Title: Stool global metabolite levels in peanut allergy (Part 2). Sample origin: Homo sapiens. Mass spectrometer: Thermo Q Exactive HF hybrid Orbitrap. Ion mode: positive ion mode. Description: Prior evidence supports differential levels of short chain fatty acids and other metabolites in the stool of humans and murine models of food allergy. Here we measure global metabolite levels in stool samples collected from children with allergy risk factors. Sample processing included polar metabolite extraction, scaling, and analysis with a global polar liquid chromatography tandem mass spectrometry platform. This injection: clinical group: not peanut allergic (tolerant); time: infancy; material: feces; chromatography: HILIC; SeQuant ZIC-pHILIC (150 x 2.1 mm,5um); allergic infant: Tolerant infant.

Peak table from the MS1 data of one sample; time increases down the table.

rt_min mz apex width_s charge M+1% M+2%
5.24 228.1236 2.2e5 11 - - -
5.24 272.1714 2.1e5 13 - - -
5.24 184.0970 2.1e5 17 - - -
5.24 360.1902 1.9e5 11 - - -
5.27 238.1845 4.5e5 28 - - -
5.27 308.1710 2.5e5 21 - - -
5.27 101.0715 2.3e5 6 - - -
5.27 218.0932 2.3e5 5 - - -
5.30 457.2795 6.6e5 20 1 35 -
5.30 230.1026 2.9e5 16 - - -
5.30 484.2931 2.7e5 11 - - -
5.30 216.1425 2.7e5 13 - - -
5.30 255.2918 2.6e5 17 - - -
5.30 98.0603 2.3e5 8 - - -
5.30 212.0919 2.1e5 8 - - -
5.30 470.2281 2.1e5 10 - - -
5.30 343.2450 1.6e5 8 - - -
5.32 202.1804 8.0e5 16 - - -
5.32 117.0744 5.8e5 16 - - -
5.32 290.2102 4.8e5 32 - - -
5.32 532.2660 4.7e5 23 - - -
5.32 254.1791 4.7e5 28 - - -
5.32 247.1109 3.6e5 29 - - -
5.32 642.3265 3.0e5 17 1 30 -
5.32 326.2099 2.3e5 16 - - -
5.32 309.1812 2.0e5 8 - - -
5.32 254.2546 2.0e5 25 - - -
5.32 258.1231 1.9e5 23 - - -
5.32 329.2060 1.7e5 21 - - -
5.32 167.1182 1.6e5 16 - - -
5.32 573.3134 1.4e5 10 - - -
5.35 151.0618 8.2e5 21 - - -
5.35 481.2391 2.7e5 16 - - -
5.35 243.1338 2.6e5 18 - - -
5.35 98.0606 2.5e5 25 - - -
5.35 279.1464 2.4e5 13 - - -
5.35 235.2489 2.3e5 29 - - -
5.35 243.0973 2.1e5 6 - - -
5.35 188.0379 1.8e5 9 - - -
5.35 186.0958 1.5e5 19 - - -
5.35 86.3574 1.4e5 15 - - -
5.35 331.2221 1.3e5 21 - - -
5.37 199.1441 4.6e5 32 - - -
5.37 256.1171 4.2e5 26 - - -
5.37 167.0819 3.9e5 18 - - -
5.37 253.1288 2.9e5 10 - - -
5.37 304.1853 2.8e5 13 - - -
5.37 288.1431 1.9e5 8 - - -
5.37 326.2133 1.3e5 10 - - -
5.40 70.0657 5.9e5 20 - - -
5.40 474.2426 3.7e5 33 - - -
5.40 487.2894 3.5e5 12 1 49 -
5.40 183.0767 2.3e5 26 - - -
5.40 357.2114 1.8e5 38 - - -
5.40 121.7742 1.5e5 9 - - -
5.40 358.2072 1.4e5 8 - - -
5.44 100.0762 4.3e5 7 - - -
5.44 481.2440 3.0e5 7 - - -
5.44 190.0502 3.0e5 26 - - -
5.44 273.1432 2.7e5 19 - - -
5.44 144.9824 2.4e5 31 - - -
5.44 226.0715 2.3e5 22 - - -
5.44 358.1415 1.9e5 23 - - -
5.44 86.0970 1.9e5 32 - - -
5.44 347.2446 1.8e5 11 - - -
5.44 212.1583 1.5e5 21 - - -
5.44 140.0710 1.5e5 8 - - -
5.44 207.1019 1.4e5 13 - - -
5.46 199.1445 5.5e5 16 - - -
5.46 364.2675 4.4e5 16 1 16 -
5.46 182.0486 3.7e5 15 - - -
5.46 263.1024 3.7e5 21 - - -
5.46 214.1074 3.6e5 20 - - -
5.46 130.0864 3.3e5 21 - - -
5.46 252.1167 3.3e5 20 - - -
5.46 377.1897 3.0e5 26 - - -
5.46 389.1875 2.7e5 13 - - -
5.46 198.0764 2.6e5 16 - - -
5.46 166.0727 2.4e5 10 - - -
5.46 308.1721 2.3e5 19 - - -
5.46 308.1979 2.1e5 19 - - -
5.46 88.0763 2.0e5 7 - - -
5.46 139.0505 2.0e5 9 - - -
5.46 206.0925 1.9e5 10 - - -
5.46 245.1498 1.9e5 7 - - -
5.46 231.0975 1.7e5 14 - - -
5.46 234.3313 1.6e5 13 - - -
5.46 284.1612 1.5e5 9 - - -
5.46 505.2923 1.4e5 15 - - -
5.49 125.0715 2.8e5 24 - - -
5.49 132.1024 2.3e5 29 - - -
5.49 347.2410 2.1e5 18 - - -
5.49 184.0972 2.1e5 26 - - -
5.49 326.1694 2.1e5 41 - - -
5.49 348.1533 1.5e5 21 - - -
5.52 376.1438 6.0e5 23 - - -
5.52 230.1024 5.4e5 36 - - -
5.52 130.0869 3.0e5 20 - - -
5.52 152.1285 2.0e5 23 - - -
5.52 212.0470 1.6e5 16 - - -
